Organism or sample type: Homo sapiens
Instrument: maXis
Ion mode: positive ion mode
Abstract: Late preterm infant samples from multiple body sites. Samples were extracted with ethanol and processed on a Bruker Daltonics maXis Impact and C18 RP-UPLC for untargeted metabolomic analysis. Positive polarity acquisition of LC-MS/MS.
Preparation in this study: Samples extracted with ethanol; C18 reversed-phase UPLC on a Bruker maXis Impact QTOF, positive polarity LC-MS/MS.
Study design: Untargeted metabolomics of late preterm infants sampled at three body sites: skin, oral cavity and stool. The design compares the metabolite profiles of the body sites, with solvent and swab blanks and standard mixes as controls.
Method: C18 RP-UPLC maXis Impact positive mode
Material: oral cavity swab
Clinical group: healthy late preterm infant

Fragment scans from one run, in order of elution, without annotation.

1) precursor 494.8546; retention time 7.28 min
No.	ProductMz	I
1	89.062	1.00
2	133.089	0.86
3	134.091	0.25
4	144.080	0.26
5	177.116	0.68
6	277.100	0.23
7	289.169	0.21
8	333.198	0.43
9	472.307	0.29
10	472.812	0.25

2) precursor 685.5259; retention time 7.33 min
No.	ProductMz	I
1	71.089	0.08
2	85.104	0.16
3	89.062	0.52
4	113.135	0.07
5	127.151	0.09
6	133.089	1.00
7	134.091	0.07
8	177.116	0.42
9	221.143	0.09
10	683.445	0.13

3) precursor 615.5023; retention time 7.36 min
No.	ProductMz	I
1	85.104	0.12
2	89.062	0.54
3	127.152	0.10
4	133.089	1.00
5	177.116	0.46
6	183.214	0.10
7	221.144	0.12
8	415.265	0.16
9	597.472	0.26
10	598.475	0.11

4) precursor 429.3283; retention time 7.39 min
No.	ProductMz	I
1	89.062	0.02
2	133.090	0.02
3	189.048	0.01
4	205.097	0.01
5	207.060	0.01
6	233.075	0.01
7	251.087	0.03
8	277.102	0.03
9	406.269	0.03
10	429.330	1.00

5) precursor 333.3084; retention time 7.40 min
No.	ProductMz	I
1	71.088	0.06
2	85.101	0.05
3	89.063	0.12
4	105.035	0.34
5	106.039	0.05
6	149.063	1.00
7	150.065	0.10
8	151.100	0.08
9	215.025	0.08

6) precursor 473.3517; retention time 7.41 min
No.	ProductMz	I
1	89.062	0.02
2	133.089	0.05
3	177.118	0.02
4	207.055	0.01
5	221.140	0.01
6	251.087	0.03
7	333.203	0.01
8	450.297	0.02
9	471.339	0.03
10	473.357	1.00

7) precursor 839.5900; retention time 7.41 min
No.	ProductMz	I
1	133.089	0.01
2	177.116	0.01
3	836.640	0.01
4	839.591	1.00

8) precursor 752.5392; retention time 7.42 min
No.	ProductMz	I
1	751.536	1.00
2	752.540	0.39

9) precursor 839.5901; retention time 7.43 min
No.	ProductMz	I
1	89.062	0.01
2	133.090	0.01
3	177.118	0.01
4	501.273	0.01
5	723.476	0.01
6	835.644	0.01
7	836.644	0.01
8	839.591	1.00

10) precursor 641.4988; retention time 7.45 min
No.	ProductMz	I
1	85.103	0.05
2	89.062	0.13
3	133.089	0.27
4	177.117	0.12
5	183.216	0.04
6	325.206	1.00
7	326.209	0.15
8	337.113	0.75
9	338.117	0.15

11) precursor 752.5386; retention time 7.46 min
No.	ProductMz	I
1	751.536	1.00
2	752.539	0.40

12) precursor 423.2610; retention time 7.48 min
No.	ProductMz	I
1	134.987	0.09
2	152.999	0.41
3	162.983	0.32
4	180.994	1.00
5	181.998	0.04
6	199.005	0.17
7	237.058	0.05

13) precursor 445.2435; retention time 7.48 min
No.	ProductMz	I
1	179.072	0.06
2	259.041	0.05
3	315.104	0.07
4	333.116	0.04
5	389.180	0.09
6	443.345	1.00
7	445.244	0.22

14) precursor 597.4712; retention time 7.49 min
No.	ProductMz	I
1	71.088	0.07
2	85.104	0.09
3	89.062	0.71
4	117.093	0.08
5	133.089	1.00
6	134.092	0.06
7	177.117	0.39
8	183.215	0.10
9	384.255	0.20
10	384.758	0.10

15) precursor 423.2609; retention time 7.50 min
No.	ProductMz	I
1	134.987	0.11
2	152.998	0.49
3	162.983	0.36
4	180.994	1.00
5	181.998	0.04
6	199.005	0.17
7	237.058	0.05

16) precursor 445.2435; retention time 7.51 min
No.	ProductMz	I
1	179.072	0.05
2	259.041	0.04
3	315.104	0.05
4	333.115	0.03
5	389.179	0.08
6	443.345	1.00
7	445.243	0.16

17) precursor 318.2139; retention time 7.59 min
No.	ProductMz	I
1	105.034	0.21
2	149.064	0.55
3	150.066	0.49
4	163.033	0.17
5	205.096	0.19
6	207.058	0.40
7	233.075	0.25
8	251.085	0.43
9	277.101	0.20
10	318.213	1.00

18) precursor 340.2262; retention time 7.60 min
No.	ProductMz	I
1	105.036	1.00
2	161.069	0.13
3	163.079	0.60
4	189.048	0.12
5	207.058	0.15
6	233.073	0.18
7	251.085	0.25
8	277.104	0.28
9	338.117	0.28
10	340.226	0.73

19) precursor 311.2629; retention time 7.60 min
No.	ProductMz	I
1	105.036	0.49
2	149.063	1.00
3	197.018	0.06
4	311.265	0.29

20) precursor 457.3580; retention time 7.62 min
No.	ProductMz	I
1	189.169	0.05
2	207.179	0.11
3	208.183	0.02
4	215.148	0.03
5	229.164	0.09
6	233.157	0.05
7	399.314	0.04
8	437.350	0.05
9	455.359	0.06
10	457.358	1.00

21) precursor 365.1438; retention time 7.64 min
No.	ProductMz	I
1	197.019	0.08
2	207.056	0.06
3	215.026	0.07
4	225.072	0.06
5	230.159	0.10
6	243.107	0.05
7	251.090	0.08
8	362.242	0.05
9	362.746	0.07
10	365.144	1.00

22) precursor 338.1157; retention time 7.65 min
No.	ProductMz	I
1	163.032	0.27
2	179.011	0.22
3	251.082	0.39
4	338.115	1.00

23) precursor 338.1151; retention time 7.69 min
No.	ProductMz	I
1	181.042	0.15
2	207.060	0.20
3	251.083	0.17
4	277.102	0.17
5	338.119	1.00

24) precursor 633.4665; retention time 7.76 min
No.	ProductMz	I
1	261.115	0.04
2	337.112	0.03
3	409.139	0.02
4	410.142	0.02
5	411.142	0.01
6	508.216	0.02
7	630.251	0.13
8	631.254	0.05
9	631.435	0.03
10	633.467	1.00

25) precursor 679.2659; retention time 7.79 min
No.	ProductMz	I
1	337.112	0.42
2	338.114	0.08
3	365.143	0.84
4	366.147	0.19
5	677.495	1.00

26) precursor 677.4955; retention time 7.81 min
No.	ProductMz	I
1	337.111	0.38
2	338.115	0.04
3	365.144	0.74
4	366.146	0.14
5	677.496	1.00

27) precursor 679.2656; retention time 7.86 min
No.	ProductMz	I
1	337.112	0.47
2	338.116	0.08
3	365.143	1.00
4	366.146	0.19
5	367.150	0.03
6	677.495	0.49

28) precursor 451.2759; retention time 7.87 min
No.	ProductMz	I
1	89.062	0.05
2	133.089	0.04
3	205.163	0.08
4	229.165	0.04
5	233.160	0.10
6	239.154	0.04
7	383.342	0.05
8	395.211	0.08
9	435.336	0.09
10	451.274	1.00

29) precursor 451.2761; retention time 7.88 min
No.	ProductMz	I
1	105.035	0.04
2	133.090	0.05
3	149.063	0.07
4	163.117	0.05
5	229.165	0.05
6	233.160	0.08
7	383.336	0.07
8	395.214	0.08
9	435.337	0.07
10	451.276	1.00

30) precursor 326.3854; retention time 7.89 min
No.	ProductMz	I
1	149.062	0.01
2	186.225	0.20
3	187.228	0.03
4	326.386	1.00

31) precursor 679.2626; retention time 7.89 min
No.	ProductMz	I
1	337.111	0.51
2	338.114	0.10
3	365.144	1.00
4	366.147	0.23
5	677.494	0.31

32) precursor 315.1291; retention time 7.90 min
No.	ProductMz	I
1	105.035	0.39
2	106.038	0.04
3	149.063	1.00
4	150.066	0.11

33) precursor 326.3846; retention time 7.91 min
No.	ProductMz	I
1	186.226	0.18
2	187.227	0.02
3	197.017	0.01
4	326.385	1.00

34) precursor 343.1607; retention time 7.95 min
No.	ProductMz	I
1	105.035	1.00
2	106.037	0.11
3	149.061	0.04
4	163.079	0.89
5	164.083	0.08
6	197.016	0.04
7	215.025	0.04

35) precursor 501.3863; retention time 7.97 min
No.	ProductMz	I
1	231.152	0.02
2	334.103	0.02
3	501.385	1.00

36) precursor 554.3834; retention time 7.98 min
No.	ProductMz	I
1	177.117	0.05
2	407.060	0.05
3	551.389	0.11
4	551.639	0.07
5	552.376	0.06
6	554.383	1.00

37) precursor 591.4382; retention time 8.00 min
No.	ProductMz	I
1	411.370	1.00
2	412.374	0.29
3	413.377	0.04
4	429.381	0.04
5	589.440	0.33

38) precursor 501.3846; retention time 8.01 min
No.	ProductMz	I
1	499.352	0.01
2	501.386	1.00

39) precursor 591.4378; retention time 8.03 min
No.	ProductMz	I
1	411.370	1.00
2	412.373	0.30
3	413.379	0.04
4	429.378	0.04
5	589.440	0.31

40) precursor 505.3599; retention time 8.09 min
No.	ProductMz	I
1	101.061	0.04
2	156.077	0.02
3	502.387	0.25
4	503.343	0.04
5	503.388	0.06
6	505.359	1.00

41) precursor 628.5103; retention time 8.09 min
No.	ProductMz	I
1	89.061	0.94
2	109.103	0.34
3	133.087	1.00
4	177.117	0.67
5	221.138	0.28
6	261.111	0.32
7	285.287	0.31
8	329.312	0.48
9	611.481	0.34
10	625.045	0.56

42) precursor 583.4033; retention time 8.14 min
No.	ProductMz	I
1	117.093	0.04
2	125.098	0.03
3	133.088	0.03
4	175.136	0.03
5	267.159	0.04
6	337.109	0.05
7	558.030	0.08
8	580.909	0.02
9	581.297	0.03
10	583.405	1.00

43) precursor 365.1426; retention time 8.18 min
No.	ProductMz	I
1	243.103	0.06
2	365.143	1.00

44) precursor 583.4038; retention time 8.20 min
No.	ProductMz	I
1	267.160	0.03
2	313.196	0.02
3	337.109	0.04
4	483.378	0.04
5	558.034	0.04
6	563.379	0.02
7	580.416	0.03
8	580.892	0.02
9	581.357	0.04
10	583.404	1.00

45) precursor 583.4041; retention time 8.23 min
No.	ProductMz	I
1	162.982	0.09
2	180.994	0.41
3	235.005	0.23
4	244.988	0.11
5	262.999	0.51
6	264.003	0.22
7	265.009	0.09
8	320.067	0.10
9	558.028	0.08
10	583.404	1.00

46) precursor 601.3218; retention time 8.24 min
No.	ProductMz	I
1	179.071	0.14
2	259.039	0.16
3	315.103	0.36
4	316.105	0.05
5	471.182	0.09
6	499.251	0.11
7	501.265	0.05
8	527.247	0.16
9	545.257	0.15
10	601.322	1.00

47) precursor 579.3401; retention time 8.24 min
No.	ProductMz	I
1	152.997	0.08
2	162.982	0.09
3	180.992	0.43
4	199.004	0.11
5	235.004	0.34
6	244.989	0.20
7	263.000	1.00
8	264.003	0.09
9	319.063	0.16
10	449.202	0.08

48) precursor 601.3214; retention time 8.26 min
No.	ProductMz	I
1	179.071	0.11
2	259.039	0.15
3	315.103	0.35
4	316.105	0.04
5	471.183	0.09
6	499.252	0.11
7	501.267	0.04
8	527.247	0.15
9	545.258	0.16
10	601.322	1.00

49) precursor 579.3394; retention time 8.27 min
No.	ProductMz	I
1	162.982	0.08
2	180.993	0.48
3	199.004	0.10
4	219.009	0.09
5	235.005	0.32
6	237.056	0.08
7	244.989	0.19
8	263.000	1.00
9	264.003	0.09
10	319.064	0.14

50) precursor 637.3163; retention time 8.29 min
No.	ProductMz	I
1	337.030	0.23
2	393.093	0.33
3	394.097	0.05
4	469.126	0.05
5	525.188	0.30
6	526.194	0.08
7	581.253	1.00
8	582.256	0.34
9	583.258	0.06
10	637.316	0.38

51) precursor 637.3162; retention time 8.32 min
No.	ProductMz	I
1	147.119	0.08
2	337.029	0.31
3	393.092	0.39
4	469.126	0.06
5	525.188	0.34
6	526.191	0.10
7	581.252	1.00
8	582.255	0.34
9	583.258	0.07
10	637.316	0.38

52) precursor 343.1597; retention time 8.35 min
No.	ProductMz	I
1	105.035	1.00
2	106.038	0.14
3	149.065	0.04
4	163.079	0.97
5	164.083	0.09
6	197.017	0.04

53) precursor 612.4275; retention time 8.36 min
No.	ProductMz	I
1	179.069	0.02
2	269.138	0.03
3	283.268	0.03
4	315.098	0.04
5	543.253	0.02
6	561.257	0.03
7	609.411	0.04
8	609.921	0.02
9	610.346	0.02
10	612.423	1.00

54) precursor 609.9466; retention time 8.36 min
No.	ProductMz	I
1	117.093	1.00
2	180.991	0.64
3	283.262	0.37
4	337.113	0.95
5	421.356	0.40
6	505.345	0.54
7	607.430	0.97

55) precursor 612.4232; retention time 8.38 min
No.	ProductMz	I
1	117.092	0.02
2	179.070	0.02
3	275.031	0.01
4	315.103	0.03
5	389.256	0.01
6	561.253	0.01
7	609.349	0.02
8	609.420	0.02
9	610.352	0.02
10	612.425	1.00

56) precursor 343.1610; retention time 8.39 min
No.	ProductMz	I
1	105.035	0.96
2	106.039	0.06
3	163.079	1.00
4	164.082	0.15

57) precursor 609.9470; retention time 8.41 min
No.	ProductMz	I
1	117.093	0.60
2	175.136	0.65
3	313.210	0.49
4	331.219	0.63
5	337.113	0.57
6	338.119	0.46
7	389.258	0.55
8	447.296	0.63
9	607.423	1.00
10	608.437	0.49

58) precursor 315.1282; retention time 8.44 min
No.	ProductMz	I
1	105.034	0.36
2	149.062	1.00
3	150.066	0.10

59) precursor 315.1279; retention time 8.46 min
No.	ProductMz	I
1	105.035	0.40
2	149.062	1.00
3	150.064	0.10

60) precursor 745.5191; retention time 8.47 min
No.	ProductMz	I
1	184.074	0.02
2	309.285	0.02
3	310.287	0.03
4	337.107	0.04
5	429.284	0.02
6	742.509	0.02
7	743.492	0.02
8	743.550	0.02
9	745.519	1.00
